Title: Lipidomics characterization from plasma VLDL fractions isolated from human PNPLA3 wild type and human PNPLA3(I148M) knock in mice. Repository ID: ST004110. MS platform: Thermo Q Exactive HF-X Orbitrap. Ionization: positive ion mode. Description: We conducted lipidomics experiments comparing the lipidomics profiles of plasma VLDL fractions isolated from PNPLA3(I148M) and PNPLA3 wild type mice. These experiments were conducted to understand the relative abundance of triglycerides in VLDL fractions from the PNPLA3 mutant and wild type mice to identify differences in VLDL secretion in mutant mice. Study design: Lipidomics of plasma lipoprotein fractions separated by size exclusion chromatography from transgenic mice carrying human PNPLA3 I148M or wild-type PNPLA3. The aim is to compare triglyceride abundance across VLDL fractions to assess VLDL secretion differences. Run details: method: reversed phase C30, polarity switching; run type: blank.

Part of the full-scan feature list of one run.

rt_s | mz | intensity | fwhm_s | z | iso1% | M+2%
1275 | 762.756 | 4.5e5 | 42 | - | - | -
1275 | 350.298 | 4.2e5 | 87 | - | - | -
1275 | 843.891 | 3.7e5 | 9 | - | - | -
1277 | 540.447 | 3.5e5 | 16 | - | - | -
1277 | 951.988 | 3.5e5 | 5 | - | - | -
1278 | 319.172 | 3.7e5 | 23 | - | - | -
1278 | 844.850 | 3.6e5 | 7 | - | - | -
1278 | 359.167 | 3.2e5 | 10 | - | - | -
1279 | 901.904 | 5.2e5 | 32 | - | - | -
1279 | 765.719 | 4.4e5 | 20 | - | - | -
1279 | 611.599 | 4.1e5 | 14 | - | - | -
1279 | 1097.114 | 3.7e5 | 6 | - | - | -
1280 | 246.128 | 4.2e5 | 11 | - | - | -
1280 | 1023.040 | 3.8e5 | 10 | - | - | -
1280 | 277.141 | 3.8e5 | 16 | - | - | -
1280 | 679.575 | 3.6e5 | 9 | - | - | -
1280 | 965.915 | 2.8e5 | 5 | - | - | -
1281 | 269.064 | 4.9e5 | 135 | - | - | -
1281 | 218.133 | 4.8e5 | 136 | - | - | -
1281 | 224.176 | 3.7e5 | 13 | - | - | -
1281 | 354.336 | 3.7e5 | 31 | - | - | -
1281 | 715.741 | 3.3e5 | 29 | - | - | -
1281 | 270.243 | 3.0e5 | 5 | - | - | -
1282 | 551.522 | 4.5e5 | 92 | - | - | -
1282 | 1026.066 | 4.2e5 | 9 | - | - | -
1282 | 1127.123 | 3.8e5 | 13 | - | - | -
1282 | 254.124 | 3.4e5 | 13 | - | - | -
1282 | 719.649 | 3.2e5 | 6 | - | - | -
1282 | 226.099 | 3.1e5 | 7 | - | - | -
1283 | 695.692 | 3.8e5 | 27 | - | - | -
1283 | 757.693 | 3.7e5 | 13 | - | - | -
1283 | 364.342 | 3.6e5 | 16 | - | - | -
1283 | 279.093 | 3.6e5 | 23 | - | - | -
1283 | 773.730 | 3.3e5 | 14 | - | - | -
1284 | 579.553 | 4.8e5 | 90 | - | - | -
1284 | 708.704 | 4.8e5 | 33 | - | - | -
1284 | 549.517 | 4.7e5 | 10 | - | - | -
1284 | 681.484 | 4.4e5 | 16 | - | - | -
1284 | 871.876 | 4.2e5 | 10 | - | - | -
1284 | 939.013 | 3.9e5 | 9 | - | - | -
1284 | 714.659 | 3.7e5 | 17 | - | - | -
1284 | 948.969 | 3.6e5 | 10 | - | - | -
1284 | 686.655 | 3.4e5 | 32 | - | - | -
1284 | 231.093 | 3.4e5 | 10 | - | - | -
1284 | 972.013 | 3.3e5 | 6 | - | - | -
1284 | 371.277 | 3.2e5 | 10 | - | - | -
1285 | 1266.132 | 4.4e5 | 11 | - | - | -
1285 | 1008.049 | 4.0e5 | 12 | - | - | -
1285 | 1124.138 | 3.6e5 | 11 | - | - | -
1286 | 664.645 | 5.5e5 | 107 | - | - | -
1286 | 331.172 | 4.6e5 | 278 | - | - | -
1286 | 911.924 | 4.3e5 | 9 | - | - | -
1286 | 1140.134 | 4.2e5 | 5 | - | - | -
1286 | 883.893 | 4.1e5 | 13 | - | - | -
1286 | 862.785 | 4.0e5 | 5 | - | - | -
1286 | 300.202 | 3.5e5 | 11 | - | - | -
1287 | 827.832 | 5.0e5 | 40 | - | - | -
1287 | 939.955 | 4.9e5 | 43 | - | - | -
1287 | 995.010 | 4.6e5 | 30 | - | - | -
1287 | 550.540 | 3.6e5 | 6 | - | - | -
1287 | 451.451 | 3.5e5 | 10 | - | - | -
1287 | 1035.079 | 3.2e5 | 6 | - | - | -
1287 | 632.652 | 3.0e5 | 4 | - | - | -
1288 | 769.693 | 4.7e5 | 64 | - | - | -
1288 | 837.775 | 4.1e5 | 12 | - | - | -
1288 | 269.172 | 3.5e5 | 9 | - | - | -
1288 | 243.145 | 4.5e5 | 7 | - | - | -
1289 | 463.487 | 4.4e5 | 16 | - | - | -
1289 | 409.254 | 3.5e5 | 7 | - | - | -
1290 | 743.738 | 4.7e5 | 86 | - | - | -
1290 | 1112.104 | 4.2e5 | 10 | - | - | -
1290 | 507.514 | 3.5e5 | 10 | - | - | -
1290 | 244.165 | 3.1e5 | 6 | - | - | -
1291 | 359.167 | 5.5e5 | 7 | - | - | -
1291 | 374.303 | 4.7e5 | 7 | - | - | -
1291 | 943.917 | 4.6e5 | 14 | 1 | 57 | -
1291 | 811.837 | 4.0e5 | 27 | - | - | -
1291 | 540.517 | 3.9e5 | 9 | - | - | -
1291 | 489.478 | 3.9e5 | 17 | - | - | -
1291 | 207.124 | 3.8e5 | 15 | - | - | -
1291 | 523.490 | 3.4e5 | 10 | - | - | -
1292 | 241.166 | 4.8e5 | 22 | - | - | -
1292 | 790.788 | 4.6e5 | 29 | - | - | -
1292 | 700.716 | 4.5e5 | 22 | - | - | -
1292 | 246.101 | 4.5e5 | 24 | - | - | -
1292 | 549.517 | 4.4e5 | 6 | - | - | -
1292 | 231.145 | 4.1e5 | 24 | - | - | -
1292 | 1052.078 | 3.7e5 | 8 | - | - | -
1292 | 882.951 | 3.5e5 | 6 | - | - | -
1292 | 224.176 | 3.1e5 | 5 | - | - | -
1293 | 756.779 | 4.3e5 | 24 | - | - | -
1293 | 894.922 | 3.8e5 | 6 | - | - | -
1293 | 855.787 | 3.5e5 | 7 | - | - | -
1293 | 1038.100 | 3.4e5 | 8 | - | - | -
1293 | 510.405 | 3.2e5 | 5 | - | - | -
1294 | 231.159 | 4.4e5 | 86 | - | - | -
1294 | 364.342 | 4.1e5 | 10 | - | - | -
1294 | 213.098 | 3.3e5 | 8 | - | - | -
1294 | 797.821 | 2.9e5 | 10 | - | - | -
1294 | 766.719 | 2.8e5 | 8 | - | - | -
1294 | 1024.048 | 4.4e5 | 21 | - | - | -
1294 | 1021.024 | 4.1e5 | 5 | - | - | -
1295 | 279.106 | 4.9e5 | 198 | - | - | -
1295 | 926.979 | 3.6e5 | 4 | - | - | -
1296 | 979.015 | 5.5e5 | 14 | - | - | -
1296 | 971.008 | 4.9e5 | 21 | - | - | -
1296 | 232.112 | 4.0e5 | 26 | - | - | -
1296 | 421.352 | 3.9e5 | 7 | - | - | -
1296 | 1079.105 | 3.3e5 | 10 | - | - | -
1296 | 506.513 | 3.0e5 | 12 | - | - | -
1297 | 363.310 | 4.0e5 | 42 | - | - | -
1298 | 277.238 | 5.0e5 | 275 | - | - | -
1298 | 714.658 | 3.9e5 | 8 | - | - | -
1298 | 923.958 | 3.7e5 | 5 | - | - | -
1298 | 947.911 | 3.3e5 | 10 | - | - | -
1298 | 231.093 | 3.2e5 | 5 | - | - | -
1299 | 546.285 | 4.7e5 | 59 | - | - | -
1299 | 844.849 | 4.4e5 | 4 | - | - | -
1299 | 818.821 | 3.8e5 | 9 | - | - | -
1299 | 680.640 | 3.5e5 | 5 | - | - | -
1299 | 577.547 | 3.5e5 | 9 | - | - | -
1299 | 688.679 | 3.1e5 | 7 | - | - | -
1299 | 1006.030 | 3.1e5 | 7 | - | - | -
1300 | 695.692 | 5.2e5 | 6 | - | - | -
1300 | 1072.942 | 4.9e5 | 90 | - | - | -
1300 | 226.191 | 4.8e5 | 166 | - | - | -
1300 | 283.175 | 4.4e5 | 16 | - | - | -
1300 | 279.093 | 4.2e5 | 16 | - | - | -
1300 | 526.502 | 4.1e5 | 29 | - | - | -
1301 | 477.478 | 5.2e5 | 80 | - | - | -
1301 | 451.451 | 4.5e5 | 15 | - | - | -
1302 | 894.920 | 4.5e5 | 8 | - | - | -
1302 | 354.336 | 3.5e5 | 16 | - | - | -
1302 | 1125.144 | 3.2e5 | 10 | - | - | -
1303 | 494.477 | 4.9e5 | 16 | - | - | -
1303 | 999.041 | 4.6e5 | 5 | - | - | -
1303 | 995.074 | 4.1e5 | 18 | - | - | -
1303 | 1284.918 | 4.0e5 | 10 | 1 | 114 | -
1303 | 257.124 | 3.8e5 | 16 | - | - | -
1303 | 277.141 | 3.4e5 | 33 | - | - | -
1304 | 263.125 | 5.5e5 | 174 | - | - | -
1304 | 1266.132 | 4.9e5 | 31 | - | - | -
1304 | 681.484 | 4.7e5 | 37 | - | - | -
1304 | 871.876 | 4.4e5 | 13 | - | - | -
1304 | 1077.161 | 3.9e5 | 8 | - | - | -
1304 | 229.155 | 3.8e5 | 17 | - | - | -
1304 | 339.051 | 3.3e5 | 5 | - | - | -
1305 | 742.763 | 5.5e5 | 75 | - | - | -
1305 | 549.517 | 4.0e5 | 8 | - | - | -
1305 | 591.608 | 3.8e5 | 16 | - | - | -
1305 | 772.676 | 3.3e5 | 11 | - | - | -
1305 | 797.820 | 3.0e5 | 6 | - | - | -
1306 | 1005.031 | 5.3e5 | 6 | - | - | -
1306 | 769.694 | 5.2e5 | 7 | - | - | -
1306 | 607.584 | 4.9e5 | 31 | - | - | -
1306 | 556.442 | 3.9e5 | 17 | - | - | -
1307 | 1113.109 | 5.2e5 | 31 | - | - | -
1307 | 567.492 | 5.2e5 | 30 | - | - | -
1307 | 765.720 | 4.9e5 | 26 | - | - | -
1307 | 943.979 | 4.8e5 | 10 | - | - | -
1307 | 997.022 | 4.1e5 | 10 | - | - | -
1307 | 551.522 | 4.0e5 | 24 | - | - | -
1307 | 246.128 | 5.5e5 | 23 | - | - | -
1307 | 714.731 | 4.0e5 | 14 | - | - | -
1307 | 201.160 | 3.9e5 | 16 | - | - | -
1307 | 799.800 | 3.7e5 | 16 | - | - | -
1307 | 376.318 | 3.3e5 | 10 | - | - | -
1308 | 1154.153 | 5.4e5 | 17 | - | - | -
1308 | 229.199 | 5.3e5 | 173 | - | - | -
1308 | 297.122 | 4.3e5 | 15 | - | - | -
1309 | 985.998 | 4.7e5 | 31 | - | - | -
1309 | 243.145 | 3.9e5 | 16 | - | - | -
1310 | 510.478 | 3.8e5 | 10 | - | - | -
1310 | 743.773 | 2.9e5 | 6 | - | - | -
1311 | 1079.104 | 3.7e5 | 8 | - | - | -
1311 | 232.112 | 3.1e5 | 10 | - | - | -
1312 | 938.947 | 5.4e5 | 26 | - | - | -
1312 | 1008.050 | 4.9e5 | 23 | - | - | -
1312 | 757.693 | 4.0e5 | 20 | - | - | -
1312 | 319.172 | 4.0e5 | 10 | - | - | -
1313 | 853.916 | 5.2e5 | 62 | - | - | -
1313 | 512.301 | 4.2e5 | 105 | - | - | -
1313 | 267.218 | 3.3e5 | 8 | - | - | -
1314 | 549.517 | 3.5e5 | 8 | - | - | -
1314 | 727.671 | 3.4e5 | 10 | - | - | -
1314 | 895.928 | 4.2e5 | 19 | - | - | -
1314 | 1052.079 | 3.9e5 | 6 | - | - | -
1314 | 421.352 | 3.7e5 | 12 | - | - | -
1315 | 606.603 | 4.5e5 | 10 | - | - | -
1315 | 246.101 | 4.1e5 | 11 | - | - | -
1315 | 227.212 | 3.7e5 | 8 | - | - | -
1315 | 739.600 | 3.5e5 | 4 | - | - | -
1316 | 241.166 | 4.4e5 | 14 | - | - | -
1316 | 827.831 | 4.1e5 | 10 | - | - | -
1316 | 882.949 | 4.1e5 | 9 | - | - | -
1316 | 506.513 | 3.9e5 | 16 | - | - | -
1316 | 894.922 | 3.9e5 | 7 | - | - | -
1316 | 229.155 | 3.9e5 | 7 | - | - | -
1316 | 784.810 | 3.6e5 | 25 | - | - | -
1317 | 755.678 | 4.1e5 | 12 | - | - | -
